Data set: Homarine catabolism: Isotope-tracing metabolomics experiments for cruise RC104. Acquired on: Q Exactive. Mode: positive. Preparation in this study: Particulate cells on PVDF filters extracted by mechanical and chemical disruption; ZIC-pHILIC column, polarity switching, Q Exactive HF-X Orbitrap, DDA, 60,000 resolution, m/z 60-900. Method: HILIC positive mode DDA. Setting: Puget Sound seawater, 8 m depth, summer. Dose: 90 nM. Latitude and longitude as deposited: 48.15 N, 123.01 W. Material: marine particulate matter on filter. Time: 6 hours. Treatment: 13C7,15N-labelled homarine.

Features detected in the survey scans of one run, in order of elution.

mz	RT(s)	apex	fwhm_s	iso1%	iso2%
218.1385	144	2.7e4	12	-	-
306.1543	144	2.7e4	8	-	-
105.0702	144	2.6e4	8	-	-
214.1435	144	2.6e4	9	-	-
219.1225	144	2.5e4	9	-	-
211.1075	144	2.4e4	10	-	-
128.1070	144	2.4e4	30	-	-
228.1229	144	2.4e4	10	-	-
201.1120	144	2.4e4	6	-	-
226.1435	144	2.3e4	13	-	-
302.1594	144	2.3e4	9	-	-
228.1592	144	2.3e4	6	-	-
272.1490	144	2.2e4	15	-	-
352.1598	144	2.2e4	6	-	-
329.2794	144	2.2e4	29	-	-
428.2638	144	2.1e4	6	-	-
350.1806	144	2.1e4	21	-	-
382.2219	144	2.0e4	21	-	-
316.1752	144	2.0e4	41	-	-
146.1174	144	2.0e4	13	-	-
396.1861	144	2.0e4	6	-	-
149.0960	144	1.9e4	9	-	-
184.0967	144	1.9e4	13	-	-
171.0650	144	1.9e4	8	-	-
87.0446	144	1.8e4	27	-	-
152.1068	144	1.8e4	8	-	-
158.0811	144	1.8e4	19	-	-
125.0597	144	1.7e4	8	-	-
193.1335	144	1.7e4	13	-	-
398.2532	144	1.7e4	6	-	-
169.0971	144	1.7e4	25	-	-
301.9854	144	1.7e4	6	-	-
140.0705	144	1.6e4	10	-	-
242.1385	144	1.5e4	25	-	-
356.2539	144	1.5e4	8	-	-
126.0914	144	1.5e4	45	-	-
129.1387	144	1.4e4	46	-	-
167.0814	144	1.4e4	22	-	-
147.0133	144	1.4e4	19	-	-
110.0603	145	6.0e4	22	-	-
371.2649	145	6.0e4	5	-	-
485.3330	145	5.7e4	5	-	-
186.1123	145	5.7e4	9	-	-
247.2013	145	5.1e4	5	-	-
234.1334	145	5.1e4	5	-	-
123.0805	145	4.7e4	6	-	-
211.1439	145	4.7e4	6	-	-
187.0963	145	4.6e4	6	-	-
366.2272	145	4.5e4	6	-	-
160.0967	145	4.2e4	15	-	-
272.1700	145	4.2e4	6	-	-
260.1490	145	4.0e4	11	-	-
83.0497	145	4.0e4	5	-	-
322.1856	145	3.8e4	6	-	-
278.1595	145	3.7e4	8	-	-
166.0862	145	3.6e4	9	-	-
246.1333	145	3.6e4	12	-	-
384.2374	145	3.4e4	6	-	-
293.1702	145	3.3e4	6	-	-
227.1388	145	3.3e4	6	-	-
124.0758	145	3.0e4	22	-	-
256.1652	145	2.9e4	9	-	-
152.0705	145	2.9e4	8	-	-
141.0909	145	2.9e4	11	-	-
386.2533	145	2.9e4	6	-	-
354.1753	145	2.9e4	5	-	-
127.0754	145	2.7e4	8	-	-
126.0550	145	2.7e4	15	-	-
182.1175	145	2.6e4	28	-	-
392.2424	145	2.6e4	6	-	-
172.0967	145	2.5e4	36	-	-
406.2218	145	2.2e4	6	-	-
450.2482	145	2.2e4	8	-	-
113.0599	145	2.2e4	10	-	-
145.0971	145	2.1e4	29	-	-
154.0861	145	2.1e4	16	-	-
268.1387	145	2.1e4	5	-	-
244.1177	145	2.0e4	8	-	-
318.1544	145	1.9e4	13	-	-
386.2167	145	1.8e4	8	-	-
165.0909	145	1.8e4	16	-	-
88.0398	145	1.7e4	10	-	-
248.1490	145	1.7e4	10	-	-
414.2479	145	1.7e4	6	-	-
410.2532	145	1.7e4	8	-	-
364.2114	145	1.7e4	5	-	-
229.1544	145	1.7e4	9	-	-
258.1334	145	1.5e4	15	-	-
236.1491	145	1.5e4	16	-	-
320.2064	145	1.5e4	46	-	-
416.2274	145	1.5e4	5	-	-
150.0760	145	1.5e4	9	-	-
60.0451	145	1.4e4	19	-	-
138.0661	145	1.4e4	42	-	-
330.1907	145	1.4e4	23	-	-
213.1120	145	1.2e4	13	-	-
190.9636	145	1.1e4	16	-	-
60.0644	146	4.8e4	8	-	-
156.1018	146	4.2e4	10	-	-
144.1018	146	3.6e4	24	-	-
145.0162	146	3.6e4	23	-	-
242.2224	146	3.2e4	67	-	-
139.0501	146	3.1e4	23	-	-
142.0974	146	2.2e4	14	-	-
83.0657	146	2.1e4	84	-	-
161.0807	146	2.1e4	4	-	-
117.0548	146	2.0e4	6	-	-
61.0404	146	1.7e4	32	-	-
218.1022	146	1.7e4	6	-	-
127.0866	146	1.6e4	71	-	-
142.0862	147	1.8e4	19	-	-
315.3003	147	1.5e4	42	-	-
294.1908	147	1.1e4	10	-	-
62.9824	149	4.0e4	180	-	-
125.0380	149	1.4e4	25	-	-
174.9687	149	1.4e4	23	-	-
258.1810	150	1.3e4	41	-	-
166.0461	150	9.9e3	31	-	-
213.1465	150	8.4e3	31	-	-
140.0817	150	7.2e3	10	-	-
109.0763	151	9.4e3	97	-	-
215.0887	151	8.5e3	10	-	-
258.2789	151	6.2e3	14	-	-
380.1912	153	5.3e4	17	19	-
140.0898	153	1.1e4	30	-	-
137.9838	153	1.1e4	33	-	-
186.9439	153	9.1e3	71	-	-
257.1129	153	8.0e3	20	-	-
189.2072	153	7.8e3	16	-	-
140.0212	153	7.0e3	14	-	-
124.0412	154	1.4e4	23	-	-
122.0064	154	1.1e4	52	-	-
121.0762	154	1.0e4	27	-	-
112.0589	154	8.1e3	17	-	-
493.3266	154	6.9e3	16	-	-
210.1335	155	2.1e4	52	-	-
385.1465	155	1.4e4	17	-	-
212.0326	155	1.1e4	92	-	-
106.9718	155	1.1e4	34	-	-
233.9146	155	9.1e3	34	-	-
226.1072	157	8.1e3	20	-	-
182.0236	157	7.8e3	17	-	-
103.9559	157	7.8e3	34	-	-
105.0702	158	6.9e3	15	-	-
113.0599	158	6.8e3	48	-	-
158.0964	158	6.2e3	10	-	-
144.9273	160	5.2e4	177	-	-
225.1595	160	2.0e4	36	-	-
169.0970	160	6.7e3	14	-	-
97.0481	161	1.4e4	26	-	-
183.1127	161	1.2e4	37	-	-
330.2635	161	7.2e3	17	-	-
228.1440	163	1.6e4	34	-	-
165.0399	163	1.2e4	31	-	-
165.0701	163	8.0e3	18	-	-
158.9860	163	7.3e3	89	-	-
222.1123	163	6.9e3	18	-	-
181.1698	163	6.2e3	7	-	-
175.0964	164	3.0e4	50	-	-
260.1126	166	3.2e4	33	-	-
185.1145	166	9.6e3	26	-	-
196.0802	166	8.8e3	9	-	-
168.9459	167	1.2e4	40	-	-
141.9545	167	7.9e3	34	-	-
171.1207	167	7.3e3	39	-	-
234.9176	167	6.1e3	21	-	-
139.0726	168	2.7e4	33	-	-
124.0969	168	2.0e4	32	-	-
111.0394	168	8.9e3	29	-	-
146.0600	168	8.0e3	29	-	-
199.1885	168	7.3e3	33	-	-
213.0942	168	7.1e3	13	-	-
273.1265	168	7.0e3	27	-	-
159.0303	168	6.6e3	27	-	-
89.0714	170	2.8e4	34	-	-
216.0962	170	1.6e4	20	-	-
164.1362	170	1.4e4	72	-	-
172.1524	170	1.3e4	48	-	-
181.1626	170	8.7e3	36	-	-
99.0557	171	3.2e4	45	-	-
112.0620	171	1.4e4	32	-	-
245.0952	171	7.2e3	27	-	-
245.1494	171	6.1e3	13	-	-
228.0686	173	1.9e4	50	-	-
93.0218	173	9.7e3	99	-	-
229.1910	173	6.5e3	23	-	-
185.1032	174	2.4e4	30	-	-
186.1852	174	1.0e4	19	-	-
140.1069	174	7.8e3	24	-	-
399.3940	174	6.9e3	27	-	-
141.0657	176	3.6e4	66	-	-
212.0740	176	1.3e4	36	-	-
228.2320	176	1.2e4	71	-	-
167.0926	176	7.9e3	29	-	-
313.1431	176	7.4e3	17	-	-
229.1182	176	6.9e3	29	-	-
215.0891	177	1.7e4	29	-	-
216.0939	177	1.1e4	49	-	-
215.0867	177	8.1e3	32	-	-
113.0348	177	7.6e3	36	-	-
